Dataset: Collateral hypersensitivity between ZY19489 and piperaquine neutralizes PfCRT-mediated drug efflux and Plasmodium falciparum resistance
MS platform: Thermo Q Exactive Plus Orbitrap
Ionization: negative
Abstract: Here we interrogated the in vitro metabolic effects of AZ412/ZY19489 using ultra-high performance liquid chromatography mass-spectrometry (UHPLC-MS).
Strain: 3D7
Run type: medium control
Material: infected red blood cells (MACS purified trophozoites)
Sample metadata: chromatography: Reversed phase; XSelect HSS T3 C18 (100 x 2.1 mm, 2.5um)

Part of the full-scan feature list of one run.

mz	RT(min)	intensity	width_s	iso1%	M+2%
256.193	19.99	3.3e5	12	-	-
379.262	19.99	1.8e5	17	23	-
387.288	19.99	1.4e5	45	-	-
320.224	20.00	4.3e5	9	21	17
437.304	20.00	2.8e5	31	24	-
471.382	20.00	2.1e5	8	29	-
306.209	20.00	1.7e5	7	-	-
357.197	20.00	1.6e5	5	-	-
330.209	20.00	1.3e5	6	-	-
279.234	20.00	1.0e5	15	-	-
339.303	20.00	1.0e5	11	-	-
417.278	20.00	7.6e4	67	-	-
383.329	20.01	1.8e5	5	25	-
307.204	20.01	1.3e5	5	-	-
415.239	20.01	8.1e4	17	-	-
447.337	20.01	8.1e4	9	-	-
403.275	20.02	4.7e5	8	20	32
479.387	20.02	3.5e5	6	30	-
392.246	20.02	1.7e5	12	23	-
439.283	20.02	1.3e5	15	-	-
318.209	20.02	1.3e5	9	-	-
525.429	20.02	9.7e4	16	-	-
455.343	20.02	5.8e4	4	-	-
477.299	20.02	5.8e4	40	-	-
427.319	20.03	5.3e5	8	27	-
457.403	20.03	4.8e5	13	27	-
252.198	20.03	2.3e5	7	-	-
375.243	20.03	2.2e5	17	18	33
378.230	20.03	1.7e5	10	-	-
356.282	20.03	1.2e5	6	-	-
355.262	20.04	4.3e5	9	20	-
370.261	20.04	2.1e5	37	24	-
288.219	20.04	2.0e5	6	-	-
295.240	20.04	1.3e5	10	-	-
452.340	20.04	8.3e4	13	-	-
413.340	20.04	5.9e4	18	-	-
298.240	20.04	5.9e4	8	-	-
527.445	20.04	5.8e4	8	-	-
297.219	20.05	4.1e5	8	17	-
385.309	20.05	1.8e5	8	22	-
291.161	20.05	1.2e5	10	-	-
403.262	20.05	8.8e4	13	-	-
331.240	20.05	7.5e4	8	-	-
410.276	20.05	5.8e4	19	-	-
464.323	20.05	5.6e4	7	-	-
359.212	20.06	3.7e5	6	17	30
290.177	20.06	7.0e4	11	-	-
410.293	20.06	5.6e4	15	-	-
283.240	20.07	2.4e5	6	-	-
319.217	20.08	3.1e5	6	-	-
408.277	20.08	2.6e5	6	23	-
362.235	20.08	1.9e5	7	-	-
391.262	20.08	8.3e4	45	-	-
386.293	20.08	7.9e4	6	-	-
441.408	20.08	5.7e4	5	-	-
426.299	20.08	5.7e4	18	-	-
302.235	20.09	4.1e5	5	16	-
484.377	20.09	3.4e5	6	27	-
460.333	20.09	2.0e5	6	23	27
250.146	20.09	1.8e5	8	-	-
398.212	20.09	1.6e5	6	-	-
400.291	20.09	1.2e5	11	-	-
451.283	20.09	1.1e5	33	-	-
353.319	20.09	1.0e5	7	-	-
321.214	20.09	9.5e4	5	-	-
422.257	20.09	6.7e4	23	-	-
472.413	20.09	5.7e4	18	-	-
464.852	20.10	5.9e5	5	-	-
486.899	20.10	5.5e5	5	11	-
357.241	20.10	5.3e5	6	18	-
492.891	20.10	3.7e5	5	-	-
432.869	20.10	3.6e5	5	-	-
527.435	20.10	1.7e5	4	40	-
316.909	20.10	1.5e5	5	-	-
393.272	20.10	1.3e5	15	-	-
302.191	20.10	1.1e5	5	-	-
474.881	20.10	9.9e4	4	-	-
434.866	20.10	9.0e4	4	-	-
320.903	20.10	8.3e4	4	-	-
476.878	20.10	7.3e4	4	-	-
490.367	20.10	6.8e4	5	-	-
350.283	20.10	6.7e4	4	-	-
396.234	20.10	6.4e4	4	-	-
447.289	20.10	6.0e4	54	-	-
410.304	20.10	5.6e4	14	-	-
466.849	20.11	5.5e5	5	9	56
426.878	20.11	5.5e5	5	11	-
425.340	20.11	3.2e5	8	26	-
441.298	20.11	2.5e5	8	25	-
462.855	20.11	2.4e5	5	-	-
333.196	20.11	2.0e5	6	-	-
318.906	20.11	1.6e5	5	-	-
293.144	20.11	1.3e5	5	-	-
470.843	20.11	9.5e4	4	-	-
494.888	20.11	9.1e4	4	-	-
397.231	20.11	6.8e4	4	-	-
314.271	20.11	6.3e4	18	-	-
548.445	20.11	5.6e4	4	-	-
441.371	20.12	1.4e5	6	-	-
306.046	20.12	6.8e4	39	-	-
318.230	20.12	6.5e4	5	-	-
346.242	20.12	6.0e4	3	-	-
366.278	20.12	5.6e4	8	-	-
334.180	20.13	1.7e5	7	-	-
390.249	20.13	9.1e4	5	-	-
514.337	20.13	6.0e4	4	-	-
277.145	20.14	5.0e5	6	17	-
404.282	20.14	3.2e5	5	28	-
347.235	20.14	2.7e5	6	25	-
515.333	20.14	1.2e5	5	-	-
344.225	20.14	7.3e4	11	-	-
405.285	20.14	6.8e4	4	-	-
294.172	20.14	6.3e4	16	-	-
355.270	20.14	6.1e4	6	-	-
265.229	20.14	5.4e5	5	18	-
301.206	20.14	3.1e5	5	18	35
265.182	20.14	2.2e5	5	-	-
405.235	20.14	1.0e5	10	-	-
386.276	20.14	8.5e4	11	-	-
445.286	20.14	7.8e4	66	-	-
486.429	20.14	6.1e4	6	-	-
427.283	20.15	4.8e5	11	24	-
373.264	20.15	2.7e5	7	21	33
262.182	20.15	1.8e5	10	-	-
470.398	20.15	1.6e5	6	27	-
455.314	20.15	1.4e5	49	-	-
431.324	20.15	1.0e5	6	-	-
477.354	20.15	9.1e4	6	-	-
393.350	20.15	6.8e4	5	-	-
404.241	20.15	6.0e4	5	-	-
429.327	20.16	3.5e5	6	-	-
279.209	20.16	3.3e5	8	19	-
413.267	20.16	1.1e5	26	-	-
654.545	20.16	8.1e4	3	-	-
336.275	20.16	6.6e4	17	-	-
419.234	20.16	6.5e4	13	-	-
484.414	20.16	5.6e4	5	-	-
304.170	20.17	2.0e5	5	-	-
480.419	20.17	1.1e5	6	-	-
425.260	20.17	1.1e5	11	-	-
375.251	20.17	7.3e4	8	-	-
306.167	20.17	6.7e4	3	-	-
415.356	20.17	5.7e4	8	-	-
410.256	20.18	1.5e5	47	-	-
351.207	20.18	1.5e5	6	-	-
320.308	20.18	1.2e5	5	-	-
269.213	20.18	7.1e4	6	-	-
356.285	20.18	7.1e4	5	-	-
427.275	20.18	6.1e4	15	-	-
288.219	20.19	2.1e5	7	-	-
431.293	20.19	9.2e4	11	-	-
380.330	20.19	6.8e4	11	-	-
454.330	20.19	5.8e4	10	-	-
276.198	20.19	5.7e4	4	-	-
372.288	20.20	2.3e5	6	21	-
344.201	20.20	1.5e5	6	-	-
466.375	20.20	5.7e4	3	-	-
331.217	20.21	1.4e5	6	-	-
351.303	20.21	1.2e5	6	-	-
616.546	20.21	1.1e5	9	-	-
407.329	20.21	8.1e4	13	-	-
374.248	20.21	7.0e4	13	-	-
342.266	20.21	6.9e4	5	-	-
367.298	20.21	6.0e4	43	-	-
356.265	20.21	5.7e4	14	-	-
449.304	20.22	3.6e5	17	25	-
334.217	20.22	1.9e5	6	-	-
571.167	20.22	9.8e4	5	-	-
361.272	20.23	5.5e5	5	19	-
264.198	20.23	3.8e5	9	16	-
439.275	20.23	3.7e5	6	26	-
365.282	20.23	3.5e5	9	21	-
464.322	20.23	1.5e5	6	-	-
263.166	20.23	1.0e5	6	-	-
258.198	20.23	8.7e4	5	-	-
327.267	20.23	6.0e4	12	-	-
455.278	20.23	5.6e4	4	-	-
326.199	20.24	2.4e5	6	17	-
266.177	20.24	2.1e5	12	-	-
361.251	20.24	1.8e5	12	22	47
433.347	20.24	1.8e5	11	-	-
368.201	20.24	1.7e5	5	-	-
337.228	20.24	1.3e5	5	-	-
407.306	20.24	7.4e4	12	-	-
291.161	20.24	6.8e4	5	-	-
432.302	20.24	6.7e4	11	-	-
389.241	20.25	3.2e5	10	-	-
346.217	20.25	1.1e5	6	-	-
480.390	20.25	8.2e4	7	-	-
416.265	20.25	8.0e4	6	-	-
261.198	20.25	5.8e4	7	-	-
304.193	20.25	5.7e4	30	-	-
352.265	20.25	5.5e4	3	-	-
388.247	20.26	2.3e5	9	-	-
313.215	20.26	1.6e5	8	-	-
373.236	20.26	1.5e5	7	-	-
265.193	20.26	8.6e4	5	-	-
285.208	20.26	7.4e4	5	-	-
358.217	20.26	5.7e4	19	-	-
465.299	20.27	2.8e5	9	27	-
